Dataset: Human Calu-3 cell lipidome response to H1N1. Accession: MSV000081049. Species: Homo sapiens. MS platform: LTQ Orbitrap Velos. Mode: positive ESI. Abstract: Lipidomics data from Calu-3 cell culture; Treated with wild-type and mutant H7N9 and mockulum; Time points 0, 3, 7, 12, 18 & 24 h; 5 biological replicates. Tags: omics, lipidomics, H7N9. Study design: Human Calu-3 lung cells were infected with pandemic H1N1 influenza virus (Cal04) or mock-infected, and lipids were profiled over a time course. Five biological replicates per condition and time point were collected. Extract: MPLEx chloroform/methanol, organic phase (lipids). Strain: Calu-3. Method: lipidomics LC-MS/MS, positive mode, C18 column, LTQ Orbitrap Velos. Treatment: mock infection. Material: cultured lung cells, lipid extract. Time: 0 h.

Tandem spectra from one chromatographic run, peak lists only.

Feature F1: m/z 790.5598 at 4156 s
184.0557 401, 185.1833 130, 212.9487 74, 236.2287 80, 282.1114 100, 304.1813 82, 320.2917 183, 399.3404 72, 440.3844 112, 462.4638 93, 484.4606 110, 489.2119 176, 505.4575 129, 508.4393 123, 537.4231 98, 561.3162 122, 575.7531 80, 579.6443 76, 605.4095 135, 644.6112 156, 649.5479 84, 666.8108 432, 678.7422 209, 689.5145 182, 692.5725 287, 705.1284 112, 705.8650 124, 712.4128 163, 731.6025 1000, 733.0740 99, 754.4865 127, 755.7603 136, 762.6212 136, 772.6479 745, 774.8929 183, 782.3066 105

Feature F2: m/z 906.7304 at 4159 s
184.0261 434, 255.2095 70, 283.2015 346, 311.2475 497, 429.0079 43, 515.6708 37, 598.7784 67, 603.7642 38, 619.7776 33, 621.5448 46, 622.5736 70, 623.6442 133, 624.5540 281, 625.5643 127, 650.5466 53, 651.4079 39, 655.2775 70, 689.2015 33, 701.6276 40, 704.9465 38, 718.5300 36, 723.6190 188, 726.6835 33, 757.6665 42, 843.6522 33, 846.5067 58, 847.7339 1000, 848.7975 67, 856.4813 33, 862.5583 37, 863.5310 64, 870.5773 53, 879.6338 33, 887.9554 173, 888.8369 149, 889.5427 41

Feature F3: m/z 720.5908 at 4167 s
184.0412 1000, 579.6196 28, 593.4089 20, 594.4253 29, 702.6591 88, 703.6718 95

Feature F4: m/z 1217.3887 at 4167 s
295.1166 94, 369.1791 249, 389.1893 105, 452.4791 82, 529.3602 161, 574.5873 124, 580.5748 141, 595.6250 90, 606.4886 137, 633.5551 106, 669.5574 95, 678.8923 91, 682.6093 96, 839.7346 185, 878.6678 174, 914.4951 100, 918.8218 111, 946.8882 88, 963.8405 103, 1022.1896 244, 1036.8522 114, 1050.6489 93, 1063.9252 146, 1107.2354 107, 1137.0795 133, 1158.4677 149, 1160.2588 85, 1162.1912 226, 1163.1465 156, 1173.3281 222, 1176.0729 121, 1178.2286 224, 1182.1615 229, 1186.3845 143, 1200.2040 717, 1201.0780 1000

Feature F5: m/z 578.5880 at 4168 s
247.1057 1000, 265.3051 744, 549.1265 574, 560.4827 909

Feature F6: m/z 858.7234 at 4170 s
183.9729 1000, 184.9009 184, 185.9799 56, 561.6472 20, 717.7241 50, 798.9017 24, 840.3120 38, 841.2068 72, 842.1530 26, 858.7263 284

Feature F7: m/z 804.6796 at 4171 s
166.0560 56, 184.0134 1000, 185.1638 227, 195.1944 63, 253.2285 93, 267.3137 77, 328.2986 114, 421.4423 58, 461.1595 85, 493.2107 110, 496.8237 123, 549.4065 76, 551.1718 129, 553.3607 115, 559.4070 79, 560.5476 71, 609.2944 85, 621.6304 178, 622.3961 89, 623.4835 126, 645.3978 160, 678.7380 126, 694.6853 341, 742.9156 199, 745.0482 195, 746.2408 117, 753.9414 67, 760.5574 172, 763.5673 55, 768.9128 223, 773.6593 153, 774.8060 117, 782.3345 58, 786.6875 365, 787.5537 67, 802.3621 123

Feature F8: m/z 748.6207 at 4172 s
184.0052 1000, 184.9858 60, 364.2735 70, 385.2804 34, 563.6252 50, 607.6512 56, 690.7146 25, 730.7427 86, 731.6760 53

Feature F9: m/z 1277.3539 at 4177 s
281.1468 211, 355.2130 414, 371.1199 193, 390.0956 199, 463.3660 197, 503.0860 163, 607.5357 343, 694.7423 242, 727.7435 189, 771.3628 223, 795.8767 182, 838.8485 170, 869.6692 258, 916.5956 399, 929.5084 352, 933.2407 178, 953.0487 170, 1020.7228 268, 1079.2170 189, 1092.7815 406, 1120.1593 333, 1135.3181 341, 1145.2190 215, 1162.6588 205, 1191.3306 210, 1218.2615 961, 1219.1921 530, 1222.1615 217, 1223.4022 171, 1225.1205 360, 1234.2458 252, 1242.5168 917, 1245.0817 242, 1259.5752 218, 1260.2690 1000, 1261.1210 608

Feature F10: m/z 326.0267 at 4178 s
86.0905 36, 233.2420 50, 265.1300 43, 265.9988 1000, 267.0395 391, 283.2080 21, 284.1901 28, 307.2141 152, 308.3238 107, 309.2600 27

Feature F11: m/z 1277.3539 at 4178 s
277.3286 95, 282.0875 110, 356.0786 184, 388.3065 154, 429.3066 554, 648.5128 92, 651.5970 92, 661.8299 132, 664.7451 124, 697.7081 96, 700.2371 211, 716.7354 118, 723.7682 77, 824.6819 71, 849.2936 149, 883.1824 119, 908.7412 102, 959.6166 79, 1003.7025 70, 1048.1174 102, 1113.2083 86, 1121.2316 91, 1130.8877 76, 1163.0255 194, 1177.6034 79, 1190.0458 171, 1216.8438 312, 1221.2211 75, 1222.3022 91, 1223.8762 70, 1233.8673 80, 1243.5884 81, 1244.5707 112, 1259.2834 1000, 1260.1046 665, 1261.6008 160

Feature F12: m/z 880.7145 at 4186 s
183.9780 453, 575.5699 20, 597.5092 59, 598.4812 30, 599.4940 27, 623.6685 29, 626.6052 25, 697.7354 50, 820.6135 285, 821.7939 1000, 822.8171 33, 837.4816 32, 863.1295 29

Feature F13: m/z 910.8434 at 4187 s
184.0339 63, 560.5176 63, 563.5743 352, 565.5674 221, 566.3424 59, 577.7005 105, 591.8456 102, 599.4474 97, 603.6121 65, 611.6415 216, 623.6687 142, 637.6556 216, 644.5504 61, 651.7484 171, 653.6604 86, 654.5338 60, 727.6326 114, 755.2563 80, 760.0969 107, 817.4963 137, 825.7446 330, 833.6383 118, 847.5867 123, 850.8528 473, 851.7136 1000, 852.9487 220, 853.8831 64, 854.8347 196, 863.5505 147, 864.4462 57, 866.7292 60, 875.9000 837, 877.9940 62, 892.9164 699, 893.7106 598, 894.9512 107

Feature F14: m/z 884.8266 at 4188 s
184.0903 318, 369.3327 153, 478.4046 164, 528.6935 327, 549.6003 143, 565.4221 152, 571.7009 284, 605.6190 239, 625.6157 245, 628.6010 205, 656.7047 288, 659.6160 276, 680.0304 539, 686.3739 376, 690.5743 495, 701.6530 200, 765.7996 204, 766.9255 299, 772.1013 133, 790.3204 156, 798.5377 159, 799.7573 134, 804.8339 274, 814.9813 276, 821.1515 135, 824.8369 542, 825.7886 498, 826.6593 169, 832.8143 478, 842.8313 335, 866.2622 1000, 866.9467 798, 867.7986 457, 869.9187 195, 874.9069 176, 882.6804 203

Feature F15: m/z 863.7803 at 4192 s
337.3539 216, 492.5058 165, 507.4050 234, 508.5241 275, 511.2434 142, 518.5028 209, 525.5051 221, 534.5173 160, 541.8290 248, 551.4828 398, 591.6644 187, 600.1230 211, 611.8507 271, 620.5999 405, 645.6611 134, 653.7812 207, 680.6731 163, 681.5266 363, 691.9219 158, 747.6344 202, 751.7942 134, 758.1421 406, 792.6952 240, 804.7759 314, 805.6982 1000, 807.6180 180, 808.5939 259, 820.7742 326, 821.8666 168, 828.9030 195, 832.9852 374, 833.7303 170, 837.2921 249, 845.7491 889, 846.7313 819, 852.3755 188

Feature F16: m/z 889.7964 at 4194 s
102.9397 35, 129.1477 31, 178.1971 34, 184.0727 1000, 185.0764 145, 198.9525 35, 201.1687 35, 208.7813 31, 265.0946 39, 358.2883 40, 482.6577 36, 505.0253 39, 597.9192 38, 634.5368 33, 887.7301 35

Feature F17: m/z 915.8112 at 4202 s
521.5513 75, 559.6251 124, 604.2609 112, 605.4807 128, 612.5923 73, 630.6985 84, 631.6943 268, 632.3153 74, 645.5165 193, 659.7555 172, 660.6259 102, 673.6498 202, 687.7366 105, 715.6570 77, 719.6466 100, 732.6487 96, 733.7970 74, 782.7629 128, 829.7040 92, 844.0363 142, 852.2676 171, 853.0033 70, 855.0781 114, 855.8273 88, 856.7902 176, 858.0685 113, 858.8861 93, 872.4010 120, 873.9813 167, 879.9078 390, 880.8356 201, 882.9296 93, 887.9067 175, 896.9695 744, 897.7341 1000, 898.7826 126

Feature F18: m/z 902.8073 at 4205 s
578.4448 26, 579.6349 28, 601.5709 223, 602.5648 766, 603.5726 1000, 604.5850 326, 605.5674 311, 606.3662 23, 629.6484 23, 630.7440 31, 631.7032 23, 719.6472 24, 843.6798 421, 867.8896 125, 884.7434 86, 885.8519 915, 902.8073 107

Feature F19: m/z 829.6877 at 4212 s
184.0586 196, 337.9742 142, 340.1171 52, 357.1850 28, 383.4548 44, 471.2523 59, 517.3639 43, 547.8325 33, 553.7237 35, 555.3959 47, 573.5170 194, 575.3673 136, 576.3267 241, 577.5118 1000, 591.4655 55, 611.5013 42, 621.6479 35, 636.4606 78, 645.4720 65, 703.7267 64, 717.9719 60, 723.6370 23, 733.0770 76, 767.7437 25, 768.7352 76, 769.5382 31, 771.9207 66, 773.3137 53, 786.6021 77, 788.9803 66, 794.8370 66, 798.1312 91, 808.5741 22, 811.8438 257, 817.2424 61, 824.2461 70

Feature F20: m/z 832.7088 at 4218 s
183.9895 1000, 184.9884 286, 186.0461 146, 326.9350 65, 355.1315 65, 412.1916 99, 506.4485 153, 508.1978 81, 547.6000 113, 550.4891 173, 576.7916 178, 579.2863 121, 580.2793 549, 581.0629 120, 604.6038 102, 621.4081 147, 626.6517 112, 630.6094 113, 638.6404 74, 647.6178 99, 651.5850 63, 687.1227 157, 735.0565 124, 762.8323 120, 771.3799 113, 772.9651 147, 796.0616 106, 796.8739 84, 799.5911 270, 802.5696 103, 804.5698 171, 814.0408 71, 814.8407 489, 815.6921 372, 820.5880 61, 824.5603 122

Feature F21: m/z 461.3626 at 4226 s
141.0882 150, 152.1693 44, 155.1520 140, 189.1107 65, 209.2082 77, 237.2898 58, 263.2579 47, 289.0818 312, 303.2367 310, 307.1593 108, 321.3359 89, 342.2283 94, 343.2729 53, 345.3482 42, 354.2935 54, 359.3952 109, 367.1885 48, 373.1841 118, 377.4337 50, 378.3735 43, 389.3638 49, 401.2490 91, 402.2075 105, 403.3017 120, 419.2537 101, 420.7763 107, 428.2827 52, 431.6604 63, 433.4817 53, 443.3753 1000, 444.3089 281, 445.1754 44, 449.3859 59, 452.2483 41, 452.9446 147, 459.1786 57

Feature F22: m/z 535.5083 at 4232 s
121.0986 78, 123.1134 66, 135.0591 108, 139.1115 100, 141.0971 78, 163.0765 86, 169.1748 98, 179.1736 78, 197.0804 154, 205.2142 135, 219.2086 206, 223.2224 82, 231.2268 83, 239.2834 165, 251.1556 102, 279.1263 104, 281.3040 295, 283.2808 71, 289.2851 122, 299.2715 334, 307.3769 368, 378.8764 142, 391.3820 88, 423.2620 258, 462.3796 67, 475.3196 228, 477.2932 230, 478.6655 80, 493.2544 78, 499.3455 162, 500.3065 79, 503.2762 181, 505.0080 105, 517.4567 1000, 518.4558 361, 523.3801 81

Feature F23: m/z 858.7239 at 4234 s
183.9953 1000, 185.0328 262, 186.0184 60, 573.5514 21, 574.9080 56, 575.6852 49, 600.5596 54, 601.7059 128, 602.5737 49, 717.8754 64, 800.8239 39, 826.3130 26, 840.1908 47, 841.1450 62, 841.8337 28

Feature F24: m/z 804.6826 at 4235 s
184.1962 1000, 185.0127 154, 222.0599 153, 246.0775 221, 300.0518 79, 301.0239 168, 309.2257 103, 313.1120 212, 340.0686 211, 386.4012 418, 492.4282 99, 502.5533 148, 504.3341 117, 519.2280 75, 522.5760 93, 551.4502 108, 552.3213 200, 552.9388 378, 589.0963 241, 638.7256 474, 649.8505 321, 698.9719 88, 706.6885 103, 707.4305 79, 741.9623 123, 744.4221 387, 745.6315 183, 746.3590 115, 768.4912 245, 774.6892 111, 776.4532 502, 779.1698 280, 785.9946 108, 787.0974 965, 787.7999 67, 792.1553 151

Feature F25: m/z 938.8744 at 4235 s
95.0855 31, 109.1014 31, 121.1007 23, 139.9251 20, 184.0729 1000, 256.8243 22, 284.2625 23, 312.2980 36, 353.8452 21, 409.1724 20, 508.0112 21, 556.1503 20, 591.5361 65, 794.6085 60

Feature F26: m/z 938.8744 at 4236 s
284.3065 8, 305.0868 8, 311.3173 13, 312.3538 9, 351.2491 12, 478.5473 17, 568.6166 9, 589.8639 9, 591.6411 14, 610.5480 11, 634.6537 8, 651.5660 17, 655.5865 24, 656.5969 38, 658.5133 9, 665.7538 13, 683.5057 10, 755.7542 23, 771.0608 13, 811.0186 11, 853.7960 67, 878.7972 73, 879.6516 32, 880.8141 32, 882.7754 10, 892.7437 10, 896.1642 13, 897.0017 12, 902.6528 14, 903.5557 10, 909.2507 11, 920.0750 41, 920.9358 120, 921.8773 55, 929.5477 16, 938.8738 1000

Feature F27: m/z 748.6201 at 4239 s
183.9459 1000, 185.0406 90, 364.2429 33, 565.7112 21, 729.8174 50, 730.6425 97, 731.5907 59

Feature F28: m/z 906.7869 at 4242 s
184.0193 131, 283.3118 24, 429.1111 31, 597.6322 37, 601.4631 49, 602.7107 32, 603.6138 165, 604.6105 121, 605.6387 349, 606.6548 452, 607.6461 241, 621.5735 57, 622.6276 25, 623.5769 71, 625.5782 1000, 626.2218 28, 649.5935 253, 650.5560 33, 653.6945 37, 847.8495 74, 888.7874 87, 889.8824 162

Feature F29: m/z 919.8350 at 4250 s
476.4268 113, 523.6721 119, 577.5928 1000, 590.7324 166, 591.7017 119, 593.5834 304, 603.4908 268, 604.9884 118, 620.2288 165, 622.6838 137, 624.4700 131, 637.6744 136, 638.6733 131, 639.4910 236, 663.8287 144, 667.3778 196, 668.3876 195, 735.0952 385, 735.7863 101, 736.8087 222, 737.6552 717, 738.7919 116, 789.7804 130, 791.5334 103, 837.2561 165, 859.7942 351, 860.6094 288, 861.8101 848, 876.0961 268, 890.0950 246, 891.9993 137, 893.0427 186, 901.7332 797, 902.4131 186, 903.0328 396, 917.2246 146

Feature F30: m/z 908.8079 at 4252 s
96.9922 34, 100.9197 27, 115.0260 28, 115.9246 41, 121.1006 38, 132.0044 29, 150.8482 26, 150.8531 26, 157.1027 29, 184.0730 1000, 185.0767 123, 186.0773 46, 206.9818 33, 260.7581 29, 391.8371 29, 407.7530 31, 521.4698 41, 564.7993 32, 603.5360 203, 604.5369 321, 605.5370 41, 625.5159 226, 626.5187 446, 627.5289 60, 654.5522 36, 798.0925 30, 896.2742 38, 900.1627 31
